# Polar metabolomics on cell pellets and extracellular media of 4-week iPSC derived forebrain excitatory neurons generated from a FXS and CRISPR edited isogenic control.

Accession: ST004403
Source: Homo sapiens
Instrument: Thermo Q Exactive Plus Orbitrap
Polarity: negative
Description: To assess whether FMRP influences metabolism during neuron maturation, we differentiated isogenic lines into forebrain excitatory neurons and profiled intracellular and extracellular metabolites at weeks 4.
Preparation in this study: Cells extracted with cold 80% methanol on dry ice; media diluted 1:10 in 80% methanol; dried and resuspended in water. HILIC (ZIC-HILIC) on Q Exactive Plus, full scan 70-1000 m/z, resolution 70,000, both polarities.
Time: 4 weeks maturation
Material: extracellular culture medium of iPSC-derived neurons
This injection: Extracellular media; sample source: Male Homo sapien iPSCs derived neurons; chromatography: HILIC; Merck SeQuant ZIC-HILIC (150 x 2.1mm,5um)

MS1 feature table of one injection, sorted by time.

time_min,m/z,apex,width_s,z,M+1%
13.05,76.003,9.6e4,6,-,-
13.05,97.003,9.2e4,9,-,-
13.05,118.004,8.9e4,7,-,-
13.05,207.088,8.6e4,9,-,-
13.05,521.329,1.1e5,12,1,19
13.07,119.060,1.7e5,38,-,-
13.07,301.051,1.5e5,36,-,-
13.07,104.024,1.2e5,7,-,-
13.07,107.037,1.0e5,10,-,-
13.07,230.068,8.6e4,4,-,-
13.09,178.059,3.6e5,26,-,-
13.09,235.079,3.3e5,30,-,-
13.09,391.180,1.8e5,20,1,9
13.09,170.996,1.6e5,267,-,-
13.09,347.216,1.6e5,14,1,17
13.09,213.084,1.6e5,30,-,-
13.09,253.077,1.5e5,29,-,-
13.12,179.124,2.0e5,20,-,-
13.12,293.063,1.6e5,26,-,-
13.12,211.060,8.7e4,26,-,-
13.21,173.957,2.1e5,258,-,-
13.24,154.946,6.1e5,277,-,-
13.26,136.050,5.2e5,6,-,-
13.36,80.010,8.8e4,129,-,-
13.41,112.936,2.3e5,12,-,-
13.43,118.004,8.8e4,26,-,-
13.50,178.062,1.9e5,25,-,-
13.50,147.030,1.5e5,35,-,-
13.53,150.030,1.9e5,28,-,-
13.53,117.020,1.7e5,13,-,-
13.53,135.030,1.6e5,35,-,-
13.53,200.057,1.3e5,22,-,-
13.53,159.030,1.1e5,35,-,-
13.55,239.105,9.6e4,6,-,-
13.63,158.943,8.9e4,112,-,-
13.67,74.992,2.5e5,90,-,-
13.67,76.003,9.0e4,20,-,-
13.67,143.035,8.5e4,10,-,-
13.89,115.075,5.8e5,328,-,-
13.89,94.003,1.5e5,9,-,-
13.89,117.020,1.4e5,7,-,-
13.89,146.054,1.2e5,12,-,-
13.89,225.089,1.2e5,10,-,-
13.89,156.942,1.1e5,124,-,-
13.94,91.029,7.7e5,6,-,-
14.01,136.051,4.5e5,6,-,-
14.04,185.118,8.9e4,293,-,-
14.18,136.051,5.4e5,9,-,-
14.26,136.051,6.1e5,10,-,-
14.28,117.020,1.1e5,9,-,-
14.28,176.057,8.8e4,29,-,-
14.43,115.075,5.7e5,39,-,-
14.47,74.992,2.4e5,33,-,-
14.55,136.051,3.9e5,4,-,-
14.55,114.018,1.0e5,7,-,-
14.59,158.126,9.4e4,302,-,-
14.64,76.969,5.2e5,17,-,-
14.64,118.050,2.1e5,266,-,-
14.67,228.089,1.5e5,7,-,-
14.67,226.073,1.0e5,7,-,-
14.67,172.051,9.4e4,12,-,-
14.67,155.035,8.8e4,6,-,-
14.69,135.030,1.5e5,7,-,-
14.69,147.030,1.4e5,9,-,-
14.72,136.051,6.6e5,12,1,7
14.72,94.003,1.7e5,7,-,-
14.72,114.018,1.4e5,12,-,-
14.74,225.089,1.2e5,7,-,-
14.74,229.084,8.4e4,8,-,-
14.86,114.018,1.4e5,7,-,-
14.89,188.939,9.2e4,119,-,-
14.93,136.051,5.5e5,10,-,-
14.93,228.089,1.4e5,4,1,3
14.93,89.013,1.3e5,6,-,-
14.93,147.030,1.1e5,10,-,-
14.93,243.100,9.2e4,3,-,-
14.93,232.084,8.9e4,4,-,-
14.93,172.051,8.8e4,7,-,-
15.06,180.957,2.5e5,187,-,-
15.08,136.051,7.2e5,10,-,-
15.08,241.084,1.2e5,3,-,-
15.08,93.000,9.4e4,263,-,-
15.18,213.186,1.2e5,318,-,-
15.20,74.992,2.4e5,81,-,-
15.25,328.925,1.3e5,148,-,-
15.27,117.020,4.2e5,4,-,-
15.27,114.018,3.2e5,10,-,-
15.35,138.066,7.6e5,10,-,-
15.35,140.046,7.4e5,7,-,-
15.35,96.008,6.8e5,10,-,-
15.35,111.055,6.5e5,12,-,-
15.35,108.055,6.3e5,9,-,-
15.35,114.018,5.8e5,7,-,-
15.35,76.003,5.4e5,6,-,-
15.35,118.004,5.0e5,7,-,-
15.35,75.007,4.9e5,377,-,-
15.35,137.046,4.3e5,7,-,-
15.35,96.055,4.0e5,10,-,-
15.35,104.024,3.6e5,6,-,-
15.35,141.030,3.4e5,10,-,-
15.35,98.035,3.3e5,12,-,-
15.35,115.014,3.2e5,6,-,-
15.35,126.030,3.0e5,12,-,-
15.35,76.987,2.9e5,6,-,-
15.35,84.019,2.6e5,6,-,-
15.35,206.068,2.4e5,9,-,-
15.35,126.019,2.4e5,10,-,-
15.35,124.014,2.4e5,6,-,-
15.35,115.050,2.3e5,12,-,-
15.35,79.029,2.3e5,10,-,-
15.35,167.057,2.3e5,7,-,-
15.35,141.066,2.1e5,10,-,-
15.35,139.014,2.1e5,7,-,-
15.35,94.040,2.0e5,9,-,-
15.35,149.082,1.8e5,10,-,-
15.35,167.045,1.8e5,9,-,-
15.35,72.992,1.7e5,6,-,-
15.35,101.034,1.0e5,14,-,-
15.35,85.039,9.7e4,10,-,-
15.35,102.018,9.7e4,7,-,-
15.37,228.089,7.6e5,6,-,-
15.37,151.050,7.6e5,7,-,-
15.37,179.057,7.1e5,9,-,-
15.37,200.057,7.0e5,7,-,-
15.37,132.019,7.0e5,7,-,-
15.37,193.072,6.9e5,7,-,-
15.37,135.019,6.9e5,7,-,-
15.37,113.034,6.8e5,12,-,-
15.37,210.078,6.8e5,7,-,-
15.37,203.057,6.7e5,7,-,-
15.37,149.035,6.3e5,7,-,-
15.37,134.071,6.3e5,9,-,-
15.37,158.035,6.1e5,7,-,-
15.37,185.083,6.0e5,7,-,-
15.37,89.013,6.0e5,7,-,-
15.37,177.041,6.0e5,7,-,-
15.37,110.024,5.9e5,10,-,-
15.37,199.062,5.9e5,7,-,-
15.37,196.062,5.8e5,7,-,-
15.37,161.082,5.6e5,7,-,-
15.37,217.073,5.5e5,7,-,-
15.37,172.051,5.3e5,7,-,-
15.37,162.030,5.3e5,7,-,-
15.37,183.067,5.3e5,9,-,-
15.37,127.050,5.2e5,10,-,-
15.37,203.093,5.2e5,9,-,-
15.37,174.078,5.2e5,7,-,-
15.37,213.089,5.1e5,7,-,-
15.37,135.067,5.0e5,7,-,-
15.37,165.077,4.9e5,7,-,-
15.37,255.100,4.9e5,3,-,-
15.37,226.073,4.9e5,6,-,-
15.37,232.084,4.8e5,6,-,-
15.37,142.040,4.8e5,7,-,-
15.37,241.084,4.8e5,6,-,-
15.37,160.062,4.8e5,7,-,-
15.37,190.062,4.7e5,7,-,-
15.37,169.051,4.7e5,7,-,-
15.37,156.056,4.6e5,7,-,-
15.37,176.057,4.6e5,7,-,-
15.37,119.060,4.6e5,7,-,-
15.37,151.062,4.6e5,9,-,-
15.37,243.100,4.5e5,3,-,-
15.37,225.089,4.4e5,6,1,3
15.37,230.105,4.4e5,3,-,-
15.37,143.035,4.3e5,7,-,-
15.37,218.068,4.3e5,7,-,-
15.37,191.093,4.3e5,7,-,-
15.37,200.094,4.3e5,10,-,-
15.37,207.088,4.2e5,7,-,-
15.37,219.088,4.2e5,7,-,-
15.37,212.094,4.1e5,7,-,-
15.37,123.030,4.1e5,7,-,-
15.37,229.084,4.1e5,3,-,-
15.37,244.084,4.0e5,6,-,-
15.37,155.035,4.0e5,7,-,-
15.37,220.084,4.0e5,3,-,-
15.37,189.041,3.9e5,7,-,-
15.37,230.068,3.9e5,3,-,-
15.37,211.073,3.9e5,7,-,-
15.37,164.082,3.9e5,10,-,-
15.37,144.019,3.9e5,7,-,-
15.37,180.077,3.9e5,9,-,-
15.37,182.056,3.9e5,7,-,-
15.37,153.030,3.8e5,7,-,-
15.37,165.041,3.8e5,7,-,-
15.37,162.078,3.8e5,9,-,-
15.37,185.046,3.8e5,7,-,-
15.37,158.071,3.7e5,7,-,-
15.37,212.057,3.7e5,7,-,-
15.37,170.046,3.6e5,7,-,-
15.37,213.078,3.6e5,7,-,-
15.37,176.082,3.5e5,9,-,-
15.37,97.003,3.5e5,7,-,-
15.37,199.073,3.5e5,7,-,-
15.37,100.003,3.5e5,7,-,-
15.37,240.089,3.4e5,3,-,-
15.37,242.105,3.4e5,3,-,-
15.37,168.041,3.4e5,6,-,-
15.37,246.100,3.4e5,3,-,-
